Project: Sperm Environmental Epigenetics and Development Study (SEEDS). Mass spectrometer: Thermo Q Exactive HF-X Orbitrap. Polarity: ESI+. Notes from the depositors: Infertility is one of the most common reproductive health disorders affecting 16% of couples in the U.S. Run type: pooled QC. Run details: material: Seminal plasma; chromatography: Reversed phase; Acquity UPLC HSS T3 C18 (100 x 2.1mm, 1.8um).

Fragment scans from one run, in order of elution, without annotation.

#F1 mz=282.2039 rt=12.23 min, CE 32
MINOR (≤ 5 %): 169.0997 170.1056 194.1059 197.0934 238.1648
INTERMEDIATE (5–25 %): 155.0849 156.0891 184.0840 184.1211 198.0994 198.1362 208.1200 211.1102 212.1140 225.1257 226.1284 254.1976 264.1834
DOMINANT (> 25 %): 250.1777

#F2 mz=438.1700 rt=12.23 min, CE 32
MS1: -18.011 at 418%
MINOR (≤ 5 %): 240.0632 274.0294 304.1671 344.1435
INTERMEDIATE (5–25 %): 223.0078 296.0715 318.1385 350.1290 374.1735 406.1528 410.1913
DOMINANT (> 25 %): 370.1311 388.1394 392.1838

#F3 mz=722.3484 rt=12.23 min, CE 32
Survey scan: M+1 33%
MINOR (≤ 5 %): 269.0976 302.7813 315.1816 704.3208
INTERMEDIATE (5–25 %): 207.1383 271.1142 279.0693 315.1035 318.1295 319.1345 333.1147 334.2132 351.1243 369.1990 370.1228 388.1327 407.1493 595.2665
DOMINANT (> 25 %): 371.1302 389.1407

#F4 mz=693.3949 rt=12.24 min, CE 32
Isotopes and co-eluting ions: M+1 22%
INTERMEDIATE (5–25 %): 337.8306 491.2377 566.3148 657.3691
DOMINANT (> 25 %): 359.1815 377.1920 439.2394 548.3092 675.3821 693.3981

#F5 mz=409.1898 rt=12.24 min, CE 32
INTERMEDIATE (5–25 %): 131.0000 140.9864 143.0004 165.0227 170.9951 181.0181 182.9948 183.0340 184.0026 199.0252 203.0216 209.0113 211.0271 221.0485 237.0408 239.0597 303.1637 319.1223 321.1712 347.1312 355.1539 377.1912 395.1796
DOMINANT (> 25 %): 185.0110 265.0730 373.1689 391.1737 409.1852

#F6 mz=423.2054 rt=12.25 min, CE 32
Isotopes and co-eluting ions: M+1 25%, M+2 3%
MINOR (≤ 5 %): 193.0180 239.0591 247.1026 283.0841
INTERMEDIATE (5–25 %): 165.0226 183.0325 221.0471 265.0694 303.1643 321.1770 355.1589
DOMINANT (> 25 %): 373.1681 391.1788 409.1877

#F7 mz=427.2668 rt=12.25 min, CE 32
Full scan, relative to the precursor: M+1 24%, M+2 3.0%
MINOR (≤ 5 %): 395.1765
DOMINANT (> 25 %): 427.2670

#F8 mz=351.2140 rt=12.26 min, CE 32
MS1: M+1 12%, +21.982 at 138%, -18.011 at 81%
MINOR (≤ 5 %): 67.9351 187.0074 195.0977 215.0715 254.9758 287.1973 323.9439
INTERMEDIATE (5–25 %): 202.8730 218.8675 219.8739 220.8821 304.9417 315.1538 333.1730 336.9342
DOMINANT (> 25 %): 322.9561 351.2137

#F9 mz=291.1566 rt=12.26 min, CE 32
MINOR (≤ 5 %): 91.0532 95.0853 105.0688 119.0845 131.0849 133.0996 137.0576 147.0800 161.0947 177.0889 202.8716 208.8812 220.8818 227.1794 245.1893 247.2034 263.1970 273.1877
INTERMEDIATE (5–25 %): 218.8674
DOMINANT (> 25 %): 176.0810 291.1548

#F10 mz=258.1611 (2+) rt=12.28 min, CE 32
INTERMEDIATE (5–25 %): 55.0545 57.0701 83.0849 88.0397 105.0005 107.0493 121.0649 145.9657 227.9527 229.9278 244.0464 245.0476 256.1562 394.2939 428.2755
DOMINANT (> 25 %): 69.0704 84.9597 85.0282 141.5895 148.5974 162.1120 200.0144 212.9468 218.8673 227.4507 243.9357 324.2200 338.2299

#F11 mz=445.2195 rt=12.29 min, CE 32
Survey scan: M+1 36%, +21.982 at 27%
INTERMEDIATE (5–25 %): 109.1017 413.1654
DOMINANT (> 25 %): 399.2141 427.2098 445.2170

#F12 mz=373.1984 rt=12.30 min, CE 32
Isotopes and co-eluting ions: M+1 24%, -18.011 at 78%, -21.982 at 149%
MINOR (≤ 5 %): 137.1307 303.1616 321.7121 327.1885
INTERMEDIATE (5–25 %): 355.1812
DOMINANT (> 25 %): 373.1941

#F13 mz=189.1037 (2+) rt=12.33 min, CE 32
INTERMEDIATE (5–25 %): 56.9656 81.0699 92.9021 92.9497 104.9486 119.0847 133.0657 133.1010 143.0859 147.0253 147.0810 154.0652 156.9560 160.1011 161.0973 164.0856 171.0831 171.1148 173.0121 173.0910 174.9655 174.9982 182.0969 223.0652 307.1223
DOMINANT (> 25 %): 84.9596 124.9292 142.9397

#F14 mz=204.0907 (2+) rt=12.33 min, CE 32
INTERMEDIATE (5–25 %): 84.6274 85.0283 115.0756 128.0020 134.0613 161.9814 172.9862 187.9778
DOMINANT (> 25 %): 84.9595 125.9616 126.0554 138.0554 143.9724 157.9522 175.9603 189.9768 190.9976

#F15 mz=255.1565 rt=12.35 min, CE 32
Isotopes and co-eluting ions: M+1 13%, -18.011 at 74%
MINOR (≤ 5 %): 80.9476 143.0861 171.1169 185.0976 190.9684 195.0002 196.9191 196.9581 199.1106 211.0275 214.9299 223.0625 225.0432 226.9833 227.0234 243.0166
INTERMEDIATE (5–25 %): 84.9598 139.0723 164.9892 176.9894 208.9797 213.0111 222.9934 240.9367 240.9995 241.0480
DOMINANT (> 25 %): 98.9842 255.1582

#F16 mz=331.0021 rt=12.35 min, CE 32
INTERMEDIATE (5–25 %): 174.9924 176.9892
DOMINANT (> 25 %): 98.9842

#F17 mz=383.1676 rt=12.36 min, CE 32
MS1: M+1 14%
INTERMEDIATE (5–25 %): 67.0523 164.0795 179.0652 196.0698 253.1034 351.1492
DOMINANT (> 25 %): 121.0625 123.0412 135.0781 137.0573 350.9877

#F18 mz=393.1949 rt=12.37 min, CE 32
MINOR (≤ 5 %): 223.0622
INTERMEDIATE (5–25 %): 267.0909 305.1839 357.1746
DOMINANT (> 25 %): 331.2252 375.1849

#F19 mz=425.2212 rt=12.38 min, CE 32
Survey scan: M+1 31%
MINOR (≤ 5 %): 285.1016 349.1639 425.2213
INTERMEDIATE (5–25 %): 241.0746 267.0912 305.1834 331.1566 357.1732
DOMINANT (> 25 %): 375.1849 393.1951 411.2054

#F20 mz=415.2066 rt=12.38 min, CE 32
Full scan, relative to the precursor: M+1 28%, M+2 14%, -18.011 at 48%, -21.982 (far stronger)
MINOR (≤ 5 %): 62.9818 297.1085 371.2202 379.1781 383.1467
INTERMEDIATE (5–25 %): 331.2252 397.1876 401.1654
DOMINANT (> 25 %): 353.2066 415.2052

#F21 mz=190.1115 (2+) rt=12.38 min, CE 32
INTERMEDIATE (5–25 %): 81.0691 101.0592 105.0701 106.0736 120.0882 121.0655 122.0691 130.0738 134.1042 145.1017 146.1030 148.1214 162.1371 175.9927 204.0747
DOMINANT (> 25 %): 84.9598 91.0543 92.0575 125.9617 133.0647 134.0680 143.9731 147.0800 148.0839 158.0131 161.9823 172.1208 176.0243

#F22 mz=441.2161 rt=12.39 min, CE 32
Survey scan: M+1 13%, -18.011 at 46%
MINOR (≤ 5 %): 55.9348 112.1125 204.0497 227.0506 263.0749 377.1977
INTERMEDIATE (5–25 %): 72.9367 129.1389 265.1789 319.1320 321.1459 329.1201 335.1298 355.1392 365.1300 395.1980 413.2065 427.1826
DOMINANT (> 25 %): 347.1296 347.1983 373.1465 391.1580 409.1727

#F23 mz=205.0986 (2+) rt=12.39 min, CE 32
INTERMEDIATE (5–25 %): 67.0544 79.0543 81.0699 91.0545 93.0702 95.0854 105.0702 107.0852 111.0808 117.0699 119.0492 131.0857 135.0816 135.1168 143.0854 145.9665 149.0953 169.1011 177.9574 187.1478 190.9982 191.9724
DOMINANT (> 25 %): 107.0493 121.0651 121.1013 145.1015 159.1169 187.1124

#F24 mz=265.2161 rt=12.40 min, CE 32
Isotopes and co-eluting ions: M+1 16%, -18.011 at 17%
INTERMEDIATE (5–25 %): 79.0544 131.0856 133.1003 145.1012 149.0961 149.1325 151.1483 159.1166 163.1122 163.1484 167.1114 173.1325 177.1279 181.1241 195.1382 209.1272 229.1947 247.2063
DOMINANT (> 25 %): 67.0544 81.0699 93.0701 95.0855 107.0854 109.1013 121.1014 123.1169 135.1169 137.1325

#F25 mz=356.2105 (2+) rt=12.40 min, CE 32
MINOR (≤ 5 %): 105.0699 107.0850 131.0853 133.1004 135.1169 137.1323 177.1267 289.2159 291.2324 303.1641
INTERMEDIATE (5–25 %): 67.0543 81.0699 93.0698 95.0857 109.1012 123.1171 265.2161 275.1994 277.0749 301.2174 319.2272 323.1877 331.1523 376.1875 394.2007
DOMINANT (> 25 %): 305.1782 375.1845 393.1948

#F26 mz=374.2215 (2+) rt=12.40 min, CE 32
MINOR (≤ 5 %): 105.0696 159.1163 275.2000 291.2350 337.2401
INTERMEDIATE (5–25 %): 67.0548 81.0701 95.0855 109.1016 265.2168 267.0894 289.2160 301.2161 305.1797 319.2296 356.2128 356.7146 357.1763 376.1904 394.1953 411.2078
DOMINANT (> 25 %): 393.1946

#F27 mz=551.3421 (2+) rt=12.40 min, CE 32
MINOR (≤ 5 %): 331.1581
INTERMEDIATE (5–25 %): 81.0701 95.0859 159.1171 177.1274 265.2159 267.0914 273.2213 275.1985 289.2169 291.2325 305.1805 319.2274 337.2358 357.1729 376.1876 394.1992 411.2067 711.4143 712.4093 729.4257 730.4237 747.4366
DOMINANT (> 25 %): 301.2157 356.2107 356.7123 375.1840 393.1945

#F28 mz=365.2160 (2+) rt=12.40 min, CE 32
INTERMEDIATE (5–25 %): 67.0544 81.0701 93.0702 95.0857 107.0862 109.1015 121.1022 123.1179 135.1180 149.1333 159.1178 173.1336 265.2155 273.2218 275.2000 289.2172 305.1787 305.2491 319.2267 356.2116 356.7147 357.1751 376.1873 394.1993
DOMINANT (> 25 %): 301.2162 333.2425 375.1842 393.1950

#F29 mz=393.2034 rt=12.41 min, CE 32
MINOR (≤ 5 %): 153.0213 170.9947 225.0819 243.0904 323.1954
INTERMEDIATE (5–25 %): 223.0631 241.0754 249.0818 267.0905 285.1008 303.1655 305.1844 321.1332 331.1608 379.2048
DOMINANT (> 25 %): 357.1741 375.1845

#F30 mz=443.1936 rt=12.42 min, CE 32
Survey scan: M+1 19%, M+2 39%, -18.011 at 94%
MINOR (≤ 5 %): 167.0019 170.9978 174.9906 177.0213 191.0374 203.0209 223.0641 263.0569 305.1024 347.1499
INTERMEDIATE (5–25 %): 185.0112 189.0074 321.1377 349.1312 375.1455 397.1840
DOMINANT (> 25 %): 393.1562 411.1683

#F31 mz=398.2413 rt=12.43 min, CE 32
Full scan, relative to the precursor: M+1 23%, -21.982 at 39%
MINOR (≤ 5 %): 398.4320 398.4876
DOMINANT (> 25 %): 398.2417

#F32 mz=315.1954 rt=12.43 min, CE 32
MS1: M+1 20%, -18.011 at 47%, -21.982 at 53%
INTERMEDIATE (5–25 %): 69.0694 81.0698 93.0699 117.0698 129.0703 131.0858 133.0638 143.0854 145.1027 157.0671 157.0991 159.0788 159.1150 167.0841 169.0995 171.1157 181.0989 185.0947 187.1101 195.1155 199.1096 201.1278 231.1344 279.1741 301.0567
DOMINANT (> 25 %): 213.1275 297.1851 315.1920

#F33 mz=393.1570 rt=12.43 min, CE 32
MINOR (≤ 5 %): 170.9964 243.0915 277.0753
INTERMEDIATE (5–25 %): 153.0227 223.0639 225.0820 241.0743 249.0816 267.0913 285.1010 303.1603 305.1829 321.1307 331.1637 357.1735 379.2103
DOMINANT (> 25 %): 375.1849 376.2599

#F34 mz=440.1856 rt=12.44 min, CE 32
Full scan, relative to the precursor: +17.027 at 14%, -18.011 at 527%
INTERMEDIATE (5–25 %): 96.0797 128.9641 208.8850 294.0561 318.1288 332.1553 346.1323 358.1870 397.9007 420.2230 426.1917
DOMINANT (> 25 %): 320.1449 372.1475 376.1887 390.1596 394.1987 408.1729 412.2131

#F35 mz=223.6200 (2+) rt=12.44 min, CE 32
INTERMEDIATE (5–25 %): 207.0327 208.1085 217.1136 223.6199 226.0434 227.0229
DOMINANT (> 25 %): 207.6068 216.6121

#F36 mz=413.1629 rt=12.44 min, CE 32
INTERMEDIATE (5–25 %): 67.0543 158.9519 171.0078 172.9912 176.9606 187.0081 189.0146 191.0007 194.9724 212.9386 212.9827 230.9486 288.9885 323.1318 325.1768 345.1314 351.1331 360.9428
DOMINANT (> 25 %): 301.1429 363.1860 377.1470 379.2031 381.1901 395.1480 399.1642

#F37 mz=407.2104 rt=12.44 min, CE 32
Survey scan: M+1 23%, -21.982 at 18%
MINOR (≤ 5 %): 241.0727 323.1932 389.1635
INTERMEDIATE (5–25 %): 305.1801 357.1787 390.1587 407.2107
DOMINANT (> 25 %): 375.1845 376.2605 393.1954

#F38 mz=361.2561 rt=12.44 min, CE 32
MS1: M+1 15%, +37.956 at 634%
INTERMEDIATE (5–25 %): 227.0313 262.9366 338.8108
DOMINANT (> 25 %): 325.2316 343.2435

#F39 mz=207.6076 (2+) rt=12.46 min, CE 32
INTERMEDIATE (5–25 %): 55.9345 72.9375 89.9403 102.9479 104.9635 128.9851 147.9919 165.0068 175.0280 179.1082
DOMINANT (> 25 %): 84.9594 90.9477 99.0806 128.9562 145.9641 146.9670 146.9956 147.1166 157.9672 160.9472 164.9779 175.9837 178.9573 179.9562 192.9710 193.9746 207.6071 216.6127

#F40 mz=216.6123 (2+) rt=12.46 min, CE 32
INTERMEDIATE (5–25 %): 58.9602 70.9577 72.9371 73.0647 90.9861 95.0483 126.9831 160.9152 161.0958 170.9559 171.0097 174.9308 185.0647 188.0253 188.9661 189.0880 189.1263 202.8933 203.0172 206.9763 207.6060 209.1239 216.6132 220.9028
DOMINANT (> 25 %): 99.0805 186.9680 189.0212 202.9612

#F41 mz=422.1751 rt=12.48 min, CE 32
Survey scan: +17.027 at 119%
INTERMEDIATE (5–25 %): 68.9073 112.9899 271.7688 294.0543 337.0897 408.1690
DOMINANT (> 25 %): 320.1447 376.2594 377.2634 390.1599

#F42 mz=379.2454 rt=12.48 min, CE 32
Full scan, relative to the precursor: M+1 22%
INTERMEDIATE (5–25 %): 361.2353
DOMINANT (> 25 %): 379.2457

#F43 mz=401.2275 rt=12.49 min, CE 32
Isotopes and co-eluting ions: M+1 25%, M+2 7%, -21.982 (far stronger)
MINOR (≤ 5 %): 339.1906 357.2038 383.2135
DOMINANT (> 25 %): 401.2278

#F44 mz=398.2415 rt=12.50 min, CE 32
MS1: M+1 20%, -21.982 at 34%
MINOR (≤ 5 %): 383.2179
DOMINANT (> 25 %): 398.2415

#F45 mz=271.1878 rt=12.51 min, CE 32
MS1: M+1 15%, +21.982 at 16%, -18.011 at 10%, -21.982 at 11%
MINOR (≤ 5 %): 84.9597 211.9361 216.8718 218.8922 253.1925 257.0386 257.9018
DOMINANT (> 25 %): 271.1884

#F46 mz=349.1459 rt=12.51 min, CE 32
MINOR (≤ 5 %): 168.1670
INTERMEDIATE (5–25 %): 55.9351 56.9421 70.9579 72.9370 81.0705 90.9473 118.9434 144.9590 178.9813 179.0162 188.9997 201.0367 203.0564 215.0195 245.0520 279.0831 281.0986 283.1161 291.0376 313.0142 317.1993 329.1161 331.1371 347.1348
DOMINANT (> 25 %): 139.0155 272.9825 335.2081

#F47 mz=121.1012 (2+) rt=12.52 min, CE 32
INTERMEDIATE (5–25 %): 57.9352 58.9428 74.9375 75.9450 91.9402 92.9481 107.9710 116.9625
DOMINANT (> 25 %): 88.9531 104.9482 106.9637

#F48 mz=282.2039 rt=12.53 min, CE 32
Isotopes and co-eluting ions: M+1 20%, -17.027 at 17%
DOMINANT (> 25 %): 250.1778 282.2062

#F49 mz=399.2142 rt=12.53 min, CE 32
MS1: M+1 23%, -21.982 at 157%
INTERMEDIATE (5–25 %): 129.0532 302.7924
DOMINANT (> 25 %): 381.2032

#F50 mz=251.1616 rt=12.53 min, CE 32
MINOR (≤ 5 %): 80.9479
INTERMEDIATE (5–25 %): 84.9603 161.0123 173.0115 174.9945 188.9720 206.9790 218.9798 236.9949
DOMINANT (> 25 %): 98.9842

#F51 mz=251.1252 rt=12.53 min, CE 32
INTERMEDIATE (5–25 %): 161.0111 173.0109 174.9921 188.9713 206.9809 218.9800 219.0187 236.9900
DOMINANT (> 25 %): 98.9843
